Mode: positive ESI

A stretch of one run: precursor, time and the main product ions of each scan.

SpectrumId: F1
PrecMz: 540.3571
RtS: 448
peak_list:
- moz: 89.0599
  h: 6
- moz: 102.0678
  h: 1
- moz: 133.0853
  h: 6
- moz: 155.0977
  h: 1
- moz: 177.1116
  h: 5
- moz: 210.1172
  h: 2
- moz: 221.1392
  h: 3
- moz: 237.1563
  h: 1
- moz: 254.1394
  h: 1
- moz: 283.2637
  h: 4
- moz: 417.2432
  h: 2
- moz: 529.3677
  h: 1
- moz: 529.8635
  h: 2
- moz: 537.3495
  h: 2
- moz: 537.8781
  h: 2
- moz: 538.3818
  h: 1
- moz: 538.4566
  h: 5
- moz: 540.3564
  h: 100

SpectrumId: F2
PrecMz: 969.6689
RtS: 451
peak_list:
- moz: 133.0908
  h: 1
- moz: 177.1070
  h: 1
- moz: 965.7219
  h: 2
- moz: 966.7106
  h: 1
- moz: 967.6345
  h: 1
- moz: 969.6683
  h: 100

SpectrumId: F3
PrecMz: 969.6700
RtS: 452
peak_list:
- moz: 523.3475
  h: 1
- moz: 965.7162
  h: 2
- moz: 966.6903
  h: 1
- moz: 967.6843
  h: 2
- moz: 969.6703
  h: 100

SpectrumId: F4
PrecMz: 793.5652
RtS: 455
peak_list:
- moz: 89.0606
  h: 1
- moz: 184.0726
  h: 1
- moz: 789.5113
  h: 1
- moz: 789.6125
  h: 1
- moz: 790.0150
  h: 1
- moz: 790.5270
  h: 1
- moz: 790.5687
  h: 1
- moz: 790.6060
  h: 1
- moz: 791.5205
  h: 1
- moz: 793.5652
  h: 100

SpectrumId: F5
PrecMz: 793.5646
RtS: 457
peak_list:
- moz: 184.0773
  h: 1
- moz: 789.6143
  h: 1
- moz: 790.5400
  h: 1
- moz: 790.6130
  h: 1
- moz: 791.5312
  h: 1
- moz: 793.5653
  h: 100

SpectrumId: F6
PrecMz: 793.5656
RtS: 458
peak_list:
- moz: 184.0720
  h: 1
- moz: 789.5179
  h: 1
- moz: 789.6080
  h: 1
- moz: 790.5330
  h: 1
- moz: 791.5574
  h: 1
- moz: 793.5654
  h: 100

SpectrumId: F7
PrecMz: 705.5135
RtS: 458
peak_list:
- moz: 701.9521
  h: 1
- moz: 702.4636
  h: 1
- moz: 703.4507
  h: 1
- moz: 705.5128
  h: 100

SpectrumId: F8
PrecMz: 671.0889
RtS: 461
peak_list:
- moz: 89.0594
  h: 3
- moz: 133.0819
  h: 3
- moz: 166.0885
  h: 2
- moz: 177.1164
  h: 2
- moz: 188.1086
  h: 2
- moz: 254.1416
  h: 3
- moz: 421.2399
  h: 2
- moz: 481.3447
  h: 2
- moz: 663.4190
  h: 2
- moz: 663.7654
  h: 2
- moz: 667.4658
  h: 3
- moz: 667.5148
  h: 2
- moz: 668.4175
  h: 2
- moz: 668.4540
  h: 3
- moz: 669.0980
  h: 12
- moz: 669.4305
  h: 15
- moz: 669.5002
  h: 3
- moz: 671.0846
  h: 100

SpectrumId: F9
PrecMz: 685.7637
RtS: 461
peak_list:
- moz: 85.1003
  h: 2
- moz: 89.0609
  h: 11
- moz: 117.0857
  h: 3
- moz: 133.0839
  h: 13
- moz: 177.1125
  h: 14
- moz: 221.1386
  h: 7
- moz: 265.1658
  h: 4
- moz: 309.1922
  h: 3
- moz: 313.3071
  h: 3
- moz: 336.2535
  h: 3
- moz: 421.2435
  h: 2
- moz: 683.2187
  h: 3
- moz: 683.4437
  h: 6
- moz: 683.4846
  h: 6
- moz: 683.5314
  h: 12
- moz: 683.7739
  h: 10
- moz: 684.1123
  h: 14
- moz: 685.7632
  h: 100

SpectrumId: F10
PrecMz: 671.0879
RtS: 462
peak_list:
- moz: 89.0607
  h: 6
- moz: 133.0878
  h: 7
- moz: 144.0869
  h: 2
- moz: 177.1096
  h: 4
- moz: 188.1055
  h: 3
- moz: 210.1203
  h: 2
- moz: 221.1363
  h: 3
- moz: 227.1244
  h: 2
- moz: 232.1308
  h: 2
- moz: 235.7923
  h: 2
- moz: 243.1153
  h: 3
- moz: 254.1443
  h: 3
- moz: 667.4978
  h: 4
- moz: 668.4501
  h: 4
- moz: 668.5235
  h: 3
- moz: 669.1026
  h: 14
- moz: 669.4386
  h: 18
- moz: 671.0854
  h: 100

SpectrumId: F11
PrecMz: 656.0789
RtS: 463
peak_list:
- moz: 89.0611
  h: 7
- moz: 97.1049
  h: 2
- moz: 117.0890
  h: 2
- moz: 133.0836
  h: 4
- moz: 144.0775
  h: 4
- moz: 177.1128
  h: 2
- moz: 188.1038
  h: 3
- moz: 210.1171
  h: 2
- moz: 232.1272
  h: 3
- moz: 254.1389
  h: 2
- moz: 353.1959
  h: 2
- moz: 380.2749
  h: 2
- moz: 639.5081
  h: 4
- moz: 640.5018
  h: 3
- moz: 652.7679
  h: 2
- moz: 653.4552
  h: 2
- moz: 654.4249
  h: 14
- moz: 656.0766
  h: 100

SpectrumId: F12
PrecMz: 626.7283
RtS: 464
peak_list:
- moz: 89.0602
  h: 3
- moz: 133.0835
  h: 4
- moz: 134.0881
  h: 2
- moz: 166.0896
  h: 5
- moz: 177.1108
  h: 4
- moz: 188.1047
  h: 2
- moz: 221.1379
  h: 2
- moz: 232.1291
  h: 2
- moz: 254.1405
  h: 2
- moz: 265.1453
  h: 2
- moz: 393.9678
  h: 2
- moz: 619.4013
  h: 5
- moz: 619.7274
  h: 2
- moz: 623.0326
  h: 14
- moz: 623.4098
  h: 2
- moz: 624.0311
  h: 10
- moz: 625.0773
  h: 10
- moz: 626.7271
  h: 100

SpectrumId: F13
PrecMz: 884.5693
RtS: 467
peak_list:
- moz: 89.0599
  h: 2
- moz: 133.0847
  h: 2
- moz: 177.1116
  h: 2
- moz: 243.1501
  h: 1
- moz: 265.1631
  h: 1
- moz: 289.1671
  h: 1
- moz: 341.3450
  h: 1
- moz: 385.3723
  h: 1
- moz: 639.3630
  h: 1
- moz: 791.5887
  h: 1
- moz: 851.5607
  h: 1
- moz: 879.5923
  h: 1
- moz: 880.5338
  h: 2
- moz: 880.6053
  h: 15
- moz: 881.6059
  h: 9
- moz: 882.0933
  h: 8
- moz: 882.5924
  h: 11
- moz: 884.5667
  h: 100

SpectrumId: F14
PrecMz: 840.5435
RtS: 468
peak_list:
- moz: 89.0590
  h: 2
- moz: 133.0853
  h: 2
- moz: 177.1111
  h: 1
- moz: 221.1379
  h: 1
- moz: 243.1515
  h: 1
- moz: 265.1630
  h: 1
- moz: 385.3676
  h: 1
- moz: 807.5338
  h: 1
- moz: 808.0397
  h: 1
- moz: 808.5504
  h: 1
- moz: 829.5470
  h: 1
- moz: 830.0549
  h: 1
- moz: 831.0518
  h: 1
- moz: 836.5806
  h: 13
- moz: 837.5812
  h: 6
- moz: 838.0619
  h: 14
- moz: 838.5640
  h: 16
- moz: 840.5428
  h: 100

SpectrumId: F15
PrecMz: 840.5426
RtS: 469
peak_list:
- moz: 89.0586
  h: 2
- moz: 117.0904
  h: 1
- moz: 133.0863
  h: 2
- moz: 144.0762
  h: 1
- moz: 177.1117
  h: 2
- moz: 221.1394
  h: 1
- moz: 265.1675
  h: 1
- moz: 341.3450
  h: 1
- moz: 377.2151
  h: 1
- moz: 807.5314
  h: 1
- moz: 808.0363
  h: 1
- moz: 829.5601
  h: 1
- moz: 835.5757
  h: 2
- moz: 836.5809
  h: 29
- moz: 837.5793
  h: 15
- moz: 838.0643
  h: 10
- moz: 838.5687
  h: 13
- moz: 840.5415
  h: 100

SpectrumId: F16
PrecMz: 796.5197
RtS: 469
peak_list:
- moz: 89.0600
  h: 2
- moz: 117.0907
  h: 1
- moz: 124.0831
  h: 1
- moz: 133.0850
  h: 4
- moz: 177.1124
  h: 1
- moz: 199.1239
  h: 1
- moz: 221.1387
  h: 1
- moz: 243.1526
  h: 1
- moz: 265.1663
  h: 1
- moz: 287.1757
  h: 1
- moz: 309.1888
  h: 1
- moz: 341.3420
  h: 1
- moz: 785.5388
  h: 1
- moz: 792.5537
  h: 12
- moz: 793.5572
  h: 8
- moz: 794.0402
  h: 11
- moz: 794.5384
  h: 13
- moz: 796.5157
  h: 100

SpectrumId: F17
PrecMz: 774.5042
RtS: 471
peak_list:
- moz: 89.0586
  h: 2
- moz: 133.0864
  h: 3
- moz: 177.1122
  h: 3
- moz: 199.1254
  h: 1
- moz: 221.1406
  h: 1
- moz: 243.1487
  h: 1
- moz: 311.2947
  h: 1
- moz: 312.2966
  h: 1
- moz: 341.3413
  h: 1
- moz: 741.4944
  h: 1
- moz: 741.9947
  h: 1
- moz: 742.5078
  h: 1
- moz: 763.5174
  h: 1
- moz: 764.0149
  h: 1
- moz: 770.5576
  h: 1
- moz: 772.0253
  h: 13
- moz: 772.5264
  h: 12
- moz: 774.5035
  h: 100

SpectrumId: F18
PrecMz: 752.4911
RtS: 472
peak_list:
- moz: 89.0595
  h: 2
- moz: 117.0910
  h: 1
- moz: 133.0855
  h: 2
- moz: 155.0973
  h: 1
- moz: 177.1116
  h: 2
- moz: 199.1270
  h: 1
- moz: 221.1391
  h: 2
- moz: 243.1519
  h: 1
- moz: 265.1657
  h: 1
- moz: 341.3422
  h: 1
- moz: 741.4962
  h: 1
- moz: 741.9998
  h: 1
- moz: 748.5266
  h: 11
- moz: 749.5278
  h: 7
- moz: 750.0120
  h: 13
- moz: 750.5161
  h: 13
- moz: 752.4904
  h: 100

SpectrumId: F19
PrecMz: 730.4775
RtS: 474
peak_list:
- moz: 89.0597
  h: 2
- moz: 133.0847
  h: 3
- moz: 155.0977
  h: 1
- moz: 177.1124
  h: 2
- moz: 199.1242
  h: 1
- moz: 221.1386
  h: 1
- moz: 243.1492
  h: 1
- moz: 265.1639
  h: 1
- moz: 312.2963
  h: 1
- moz: 697.4725
  h: 1
- moz: 697.9759
  h: 1
- moz: 698.4761
  h: 1
- moz: 719.4822
  h: 1
- moz: 719.9934
  h: 1
- moz: 720.4959
  h: 1
- moz: 727.9990
  h: 10
- moz: 728.4987
  h: 9
- moz: 730.4767
  h: 100

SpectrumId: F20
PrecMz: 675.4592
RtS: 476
peak_list:
- moz: 89.0587
  h: 99
- moz: 133.0849
  h: 100
- moz: 144.0778
  h: 26
- moz: 166.0910
  h: 46
- moz: 177.1118
  h: 76
- moz: 188.1036
  h: 46
- moz: 232.1304
  h: 60
- moz: 254.1445
  h: 42
- moz: 276.1550
  h: 32
- moz: 298.1691
  h: 23
- moz: 358.2718
  h: 39
- moz: 549.3182
  h: 36
- moz: 549.8135
  h: 25
- moz: 672.4258
  h: 71
- moz: 672.9277
  h: 30
- moz: 673.4280
  h: 28
- moz: 673.4769
  h: 25
- moz: 675.4616
  h: 84

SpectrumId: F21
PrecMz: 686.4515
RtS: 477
peak_list:
- moz: 89.0599
  h: 3
- moz: 133.0856
  h: 3
- moz: 177.1119
  h: 3
- moz: 188.1031
  h: 1
- moz: 199.1242
  h: 1
- moz: 221.1392
  h: 1
- moz: 243.1517
  h: 1
- moz: 254.1389
  h: 1
- moz: 265.1658
  h: 1
- moz: 341.3424
  h: 1
- moz: 385.3625
  h: 1
- moz: 653.4479
  h: 1
- moz: 653.9430
  h: 1
- moz: 675.4607
  h: 2
- moz: 675.9598
  h: 1
- moz: 683.9741
  h: 9
- moz: 684.4744
  h: 5
- moz: 686.4501
  h: 100

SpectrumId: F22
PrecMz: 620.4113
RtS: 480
peak_list:
- moz: 89.0596
  h: 2
- moz: 133.0849
  h: 3
- moz: 177.1114
  h: 3
- moz: 199.1236
  h: 1
- moz: 221.1379
  h: 1
- moz: 245.9362
  h: 2
- moz: 269.9354
  h: 1
- moz: 393.9695
  h: 3
- moz: 413.9751
  h: 1
- moz: 475.9941
  h: 2
- moz: 477.9847
  h: 1
- moz: 540.0052
  h: 6
- moz: 558.0182
  h: 2
- moz: 609.4185
  h: 2
- moz: 617.4494
  h: 2
- moz: 617.9344
  h: 5
- moz: 618.4360
  h: 5
- moz: 620.4103
  h: 100

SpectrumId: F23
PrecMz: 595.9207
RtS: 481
peak_list:
- moz: 89.0593
  h: 52
- moz: 133.0853
  h: 41
- moz: 155.0994
  h: 10
- moz: 177.1109
  h: 35
- moz: 199.1234
  h: 22
- moz: 210.1161
  h: 9
- moz: 221.1381
  h: 25
- moz: 232.1302
  h: 12
- moz: 243.1515
  h: 9
- moz: 254.1417
  h: 12
- moz: 311.2944
  h: 34
- moz: 312.2950
  h: 10
- moz: 461.2656
  h: 14
- moz: 461.7634
  h: 11
- moz: 587.4084
  h: 41
- moz: 587.9094
  h: 46
- moz: 588.4045
  h: 12
- moz: 595.9204
  h: 100

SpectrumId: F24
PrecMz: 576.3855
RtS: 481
peak_list:
- moz: 89.0600
  h: 3
- moz: 133.0854
  h: 4
- moz: 155.0995
  h: 1
- moz: 177.1114
  h: 4
- moz: 188.1024
  h: 1
- moz: 199.1258
  h: 2
- moz: 210.1147
  h: 1
- moz: 221.1385
  h: 2
- moz: 243.1511
  h: 1
- moz: 276.1554
  h: 1
- moz: 439.2512
  h: 1
- moz: 565.3928
  h: 2
- moz: 565.8965
  h: 2
- moz: 566.3979
  h: 1
- moz: 573.4260
  h: 1
- moz: 573.9052
  h: 3
- moz: 574.4090
  h: 4
- moz: 576.3847
  h: 100

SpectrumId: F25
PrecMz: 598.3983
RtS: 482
peak_list:
- moz: 89.0594
  h: 3
- moz: 133.0848
  h: 3
- moz: 155.0992
  h: 1
- moz: 166.0914
  h: 1
- moz: 177.1113
  h: 3
- moz: 188.1044
  h: 1
- moz: 199.1231
  h: 1
- moz: 210.1155
  h: 1
- moz: 221.1380
  h: 2
- moz: 254.1426
  h: 1
- moz: 265.1641
  h: 1
- moz: 461.7662
  h: 1
- moz: 587.4125
  h: 2
- moz: 587.9053
  h: 2
- moz: 588.4117
  h: 1
- moz: 595.9225
  h: 3
- moz: 596.4232
  h: 4
- moz: 598.3980
  h: 100

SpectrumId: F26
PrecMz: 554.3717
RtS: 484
peak_list:
- moz: 89.0595
  h: 3
- moz: 133.0846
  h: 3
- moz: 155.1001
  h: 1
- moz: 166.0890
  h: 1
- moz: 177.1106
  h: 3
- moz: 188.1047
  h: 1
- moz: 199.1243
  h: 1
- moz: 221.1376
  h: 1
- moz: 232.1299
  h: 1
- moz: 265.1631
  h: 1
- moz: 417.2358
  h: 2
- moz: 417.7408
  h: 1
- moz: 543.3785
  h: 2
- moz: 543.8853
  h: 1
- moz: 544.3817
  h: 1
- moz: 551.8944
  h: 2
- moz: 552.3970
  h: 1
- moz: 554.3712
  h: 100

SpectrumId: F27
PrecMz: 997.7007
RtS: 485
peak_list:
- moz: 993.7454
  h: 2
- moz: 994.7506
  h: 1
- moz: 995.6799
  h: 1
- moz: 995.7421
  h: 1
- moz: 997.7028
  h: 100

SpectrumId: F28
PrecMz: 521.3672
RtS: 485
peak_list:
- moz: 85.1027
  h: 19
- moz: 89.0594
  h: 100
- moz: 133.0855
  h: 71
- moz: 144.0770
  h: 42
- moz: 166.0899
  h: 70
- moz: 177.1116
  h: 64
- moz: 188.1030
  h: 70
- moz: 210.1151
  h: 75
- moz: 221.1363
  h: 19
- moz: 254.1439
  h: 34
- moz: 358.2734
  h: 19
- moz: 395.2255
  h: 44
- moz: 395.7284
  h: 25
- moz: 457.3114
  h: 15
- moz: 518.3469
  h: 18
- moz: 518.8328
  h: 16
- moz: 519.3265
  h: 24
- moz: 521.3743
  h: 20

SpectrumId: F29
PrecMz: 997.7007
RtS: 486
peak_list:
- moz: 993.6736
  h: 1
- moz: 993.7451
  h: 2
- moz: 994.7504
  h: 1
- moz: 995.7034
  h: 1
- moz: 997.7003
  h: 100

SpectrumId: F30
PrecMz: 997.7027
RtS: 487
peak_list:
- moz: 89.0597
  h: 1
- moz: 993.6687
  h: 2
- moz: 993.7462
  h: 2
- moz: 994.6650
  h: 1
- moz: 994.7413
  h: 1
- moz: 995.6762
  h: 1
- moz: 997.7012
  h: 100
